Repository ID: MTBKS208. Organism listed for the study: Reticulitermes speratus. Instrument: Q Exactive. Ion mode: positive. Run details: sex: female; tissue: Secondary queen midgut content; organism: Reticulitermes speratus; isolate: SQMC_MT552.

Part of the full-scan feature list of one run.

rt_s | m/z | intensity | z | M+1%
504 | 342.9666 | 2.2e4 | - | -
504 | 433.8418 | 2.2e4 | - | -
507 | 371.3155 | 2.3e4 | - | -
509 | 388.8440 | 4.3e4 | - | -
509 | 347.9463 | 3.1e4 | - | -
509 | 433.8785 | 2.5e4 | - | -
509 | 374.8291 | 2.2e4 | - | -
511 | 609.3884 | 3.7e4 | - | -
511 | 320.9442 | 2.9e4 | - | -
511 | 794.3248 | 2.3e4 | - | -
513 | 296.2581 | 2.6e4 | - | -
516 | 653.4155 | 2.8e4 | - | -
516 | 328.0114 | 2.3e4 | - | -
518 | 231.9709 | 7.9e4 | - | -
518 | 478.2647 | 4.1e4 | - | -
518 | 262.1651 | 2.1e4 | - | -
520 | 573.9005 | 3.5e4 | - | -
521 | 355.2844 | 4.0e4 | - | -
523 | 395.2768 | 3.7e4 | - | -
523 | 477.2233 | 3.5e4 | - | -
523 | 447.2305 | 2.4e4 | - | -
523 | 263.2368 | 2.1e4 | - | -
525 | 342.2637 | 2.3e4 | - | -
527 | 390.3215 | 2.6e4 | - | -
527 | 335.9713 | 2.2e4 | - | -
529 | 234.9466 | 3.4e4 | - | -
529 | 480.2342 | 2.8e4 | - | -
529 | 499.2052 | 2.4e4 | - | -
530 | 740.4643 | 3.1e4 | - | -
530 | 379.7504 | 2.5e4 | - | -
533 | 828.5169 | 2.7e4 | - | -
533 | 676.2981 | 2.6e4 | - | -
535 | 304.2662 | 4.2e4 | - | -
535 | 266.9380 | 2.6e4 | - | -
535 | 318.1532 | 2.5e4 | - | -
537 | 312.2533 | 8.0e4 | - | -
538 | 383.2793 | 3.5e4 | - | -
538 | 266.1228 | 2.5e4 | - | -
541 | 414.2699 | 2.2e4 | - | -
543 | 389.1119 | 3.8e4 | - | -
543 | 357.2358 | 3.4e4 | - | -
543 | 297.0825 | 2.7e4 | - | -
543 | 286.8918 | 2.3e4 | - | -
549 | 322.2739 | 7.9e4 | - | -
549 | 311.9301 | 2.3e4 | - | -
555 | 440.2679 | 8.2e4 | - | -
555 | 287.2366 | 4.6e4 | - | -
558 | 436.1797 | 5.0e4 | - | -
559 | 369.1251 | 2.4e4 | - | -
559 | 323.2775 | 2.2e4 | - | -
563 | 271.9164 | 1.0e5 | - | -
563 | 355.8762 | 9.3e4 | 1 | 20
563 | 287.8885 | 9.1e4 | - | -
563 | 317.9851 | 7.1e4 | - | -
563 | 327.9188 | 7.1e4 | - | -
563 | 375.8629 | 6.8e4 | - | -
563 | 347.9463 | 5.0e4 | - | -
563 | 406.8169 | 4.1e4 | - | -
563 | 358.9953 | 4.0e4 | - | -
563 | 314.8499 | 3.8e4 | - | -
563 | 318.8866 | 3.7e4 | - | -
563 | 417.8466 | 3.4e4 | - | -
563 | 318.9437 | 3.2e4 | - | -
563 | 435.9201 | 3.1e4 | - | -
563 | 458.8738 | 3.0e4 | - | -
563 | 347.9025 | 2.9e4 | - | -
563 | 374.8290 | 2.9e4 | - | -
563 | 485.8345 | 2.5e4 | - | -
563 | 416.8890 | 2.4e4 | - | -
563 | 305.8991 | 2.3e4 | - | -
563 | 387.9514 | 2.3e4 | - | -
563 | 286.8918 | 2.3e4 | - | -
563 | 499.7657 | 2.3e4 | - | -
565 | 448.3059 | 4.8e4 | - | -
565 | 304.2659 | 3.5e4 | - | -
570 | 329.2111 | 1.3e5 | 1 | 23
570 | 385.9908 | 2.3e4 | - | -
572 | 288.9932 | 2.7e4 | - | -
572 | 784.4904 | 2.2e4 | - | -
579 | 332.0371 | 2.6e4 | - | -
580 | 313.2161 | 2.8e4 | - | -
580 | 476.3068 | 2.5e4 | - | -
585 | 269.1899 | 1.0e5 | - | -
585 | 512.3306 | 3.6e4 | - | -
585 | 834.2404 | 2.8e4 | - | -
587 | 423.9193 | 2.3e4 | - | -
589 | 304.2662 | 4.1e4 | - | -
589 | 298.2740 | 3.5e4 | - | -
591 | 401.7635 | 3.5e4 | - | -
591 | 367.9675 | 2.9e4 | - | -
595 | 372.3472 | 6.9e4 | - | -
595 | 325.1776 | 2.3e4 | - | -
595 | 280.2636 | 2.1e4 | - | -
596 | 746.5266 | 3.3e4 | - | -
598 | 382.8379 | 4.4e4 | - | -
598 | 784.4900 | 2.5e4 | - | -
600 | 441.1887 | 2.9e4 | - | -
600 | 420.2591 | 2.6e4 | - | -
602 | 425.2148 | 6.8e4 | - | -
602 | 702.5005 | 5.0e4 | - | -
